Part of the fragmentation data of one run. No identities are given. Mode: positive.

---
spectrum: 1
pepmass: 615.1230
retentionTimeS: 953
moz: [147.063,147.072,177.106,223.093,277.711,285.044,356.064,357.054,358.309,359.082,360.065,399.242,404.037,415.272,484.291,545.368,579.308]
rel_int: [65.2,36.2,30.4,31.9,47.8,26.1,29.0,26.1,27.5,68.1,26.1,40.6,29.0,100.0,30.4,29.0,30.4]

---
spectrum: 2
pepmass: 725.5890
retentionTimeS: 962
moz: [221.072,273.184,424.428,439.301,456.882,613.358,640.939,658.422,685.435,686.443,725.599]
rel_int: [5.8,6.1,10.0,7.6,11.9,5.5,5.5,5.5,100.0,11.9,18.7]

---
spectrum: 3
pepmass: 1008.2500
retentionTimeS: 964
moz: [311.216,613.337,754.536,794.580,801.938,912.672,1008.252]
rel_int: [5.9,5.0,7.0,6.2,7.6,15.1,100.0]

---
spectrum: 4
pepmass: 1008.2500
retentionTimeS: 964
moz: [317.979,599.512,747.571,753.457,838.621,924.091,1008.251]
rel_int: [5.9,5.3,5.3,5.3,6.8,5.6,100.0]

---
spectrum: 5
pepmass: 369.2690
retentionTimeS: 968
moz: [121.071,137.093,151.070,225.012,231.098,240.095,249.113,250.066,280.162,286.088,292.194,309.216,328.971,329.971]
rel_int: [100.0,25.0,26.4,25.0,37.5,38.9,25.0,40.3,65.3,25.0,32.0,40.3,63.9,25.0]

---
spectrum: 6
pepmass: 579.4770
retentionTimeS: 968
moz: [259.122,301.075,363.189,551.294]
rel_int: [58.1,100.0,49.2,55.9]

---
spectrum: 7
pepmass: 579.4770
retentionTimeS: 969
moz: [125.097,191.070,301.086,341.349,383.179,410.080,530.406,579.483]
rel_int: [4.8,9.6,22.4,6.0,4.3,7.0,4.8,100.0]

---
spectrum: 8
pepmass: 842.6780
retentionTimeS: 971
moz: [222.167,229.087,278.097,292.181,323.183,357.065,733.454,820.256]
rel_int: [100.0,47.7,43.2,40.9,45.5,86.3,40.9,54.5]

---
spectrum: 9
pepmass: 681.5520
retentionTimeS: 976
moz: [365.107,409.065,482.515,606.031,675.755,681.553]
rel_int: [42.6,29.5,39.4,32.8,31.2,100.0]

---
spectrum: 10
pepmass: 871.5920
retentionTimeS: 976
moz: [230.894,369.125,425.166,472.847,739.504,740.884,845.638,854.968,871.591]
rel_int: [9.8,12.0,12.0,12.0,11.4,18.5,23.4,24.5,100.0]

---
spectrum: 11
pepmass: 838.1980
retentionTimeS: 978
moz: [245.081,287.122,331.980,510.147,619.390,670.865,838.205]
rel_int: [7.8,6.5,6.5,5.6,5.6,11.8,100.0]

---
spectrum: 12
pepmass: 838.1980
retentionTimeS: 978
moz: [224.086,283.051,375.099,448.070,519.165,617.835,675.352,682.350,703.028,791.486,810.271,824.597,838.210]
rel_int: [4.2,5.8,4.6,5.6,6.0,5.1,7.0,4.4,5.1,4.6,5.8,7.4,100.0]

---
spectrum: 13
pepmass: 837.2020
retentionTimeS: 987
moz: [282.052,320.116,344.008,357.072,383.235,410.473,447.912,501.470,506.109,583.204,600.090,607.404,691.522,807.703,833.114,837.199]
rel_int: [6.1,3.5,3.5,3.9,8.6,4.7,3.5,3.7,3.9,3.9,4.9,3.9,8.4,5.9,3.9,100.0]

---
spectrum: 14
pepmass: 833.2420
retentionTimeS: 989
moz: [208.034,210.992,221.087,268.004,281.058,282.063,283.053,341.278,355.071,356.065,356.079,357.051,357.086,372.095,415.030,416.010,430.089,503.101,506.130,508.450,562.868,566.100,577.125,578.150,600.013,615.513,648.946,675.016,698.016,789.638,800.571,816.203,817.188,817.217]
rel_int: [6.0,6.0,39.8,7.2,37.6,21.7,13.9,6.3,100.0,45.6,49.8,6.3,11.7,5.4,6.0,6.9,5.4,13.9,10.2,6.3,18.1,6.9,6.6,10.5,7.2,7.5,5.4,13.5,7.2,10.2,6.6,5.7,7.2,6.0]

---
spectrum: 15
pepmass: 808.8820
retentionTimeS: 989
moz: [431.193,502.924,594.411,672.757,749.238,775.143,808.889]
rel_int: [6.7,8.5,10.8,6.7,6.7,7.1,100.0]

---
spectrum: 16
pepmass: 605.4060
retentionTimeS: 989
moz: [233.074,290.015,373.105,377.155,437.225,524.351,524.980,532.000,539.138,541.290,545.443]
rel_int: [32.8,36.2,34.5,41.4,36.2,56.9,31.0,100.0,34.5,31.0,31.0]

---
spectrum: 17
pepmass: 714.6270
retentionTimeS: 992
moz: [131.024,226.962,322.933,325.033,373.898,376.311,376.322,400.990,420.191,442.859,443.096,448.022,479.200,515.249,673.531]
rel_int: [100.0,70.4,85.2,66.7,77.8,81.4,66.7,96.3,70.4,70.4,70.4,74.1,70.4,66.7,77.8]

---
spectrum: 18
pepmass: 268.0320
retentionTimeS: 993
moz: [62.930,80.046,80.051,80.057,103.958,105.045,106.049,111.964,120.093,120.981,121.094,124.087,127.958,128.949,128.957,141.977,144.980,144.988,144.995,147.075,168.983,169.980,169.991,186.007,210.009,211.007,212.009,227.037,228.037,251.033,251.043]
rel_int: [2.2,2.3,2.5,2.5,41.2,2.2,2.2,2.3,4.2,5.7,2.7,3.1,22.9,5.0,5.9,3.8,15.0,11.3,3.7,2.6,85.0,4.7,2.2,25.0,100.0,77.6,2.6,35.3,2.6,4.7,3.2]

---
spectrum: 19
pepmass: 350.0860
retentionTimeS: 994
moz: [84.959,84.963,96.975,118.929,162.919,186.014,194.871,198.941,207.871,210.874,210.998,222.849,223.831,225.889,226.163,226.857,226.874,227.031,227.052,232.863,237.886,244.868,245.004,247.834,250.880,251.032,251.041,267.033,267.809,268.062,268.072,269.077,277.179,290.744,305.095,333.227]
rel_int: [35.9,28.1,24.0,26.3,36.6,36.6,42.3,26.3,27.4,24.0,25.2,98.4,27.4,66.3,24.0,50.3,75.4,43.4,51.5,62.9,36.6,36.6,57.2,26.3,34.3,27.4,27.4,38.9,25.2,76.0,100.0,30.9,27.4,32.0,46.9,24.0]

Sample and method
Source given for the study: cover crops
Preparation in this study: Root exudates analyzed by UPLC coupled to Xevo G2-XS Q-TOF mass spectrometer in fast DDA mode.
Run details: material: root exudate
Study: CoverCrop RootExudates LCMS/MS DDA
Tags: cover crops
MassIVE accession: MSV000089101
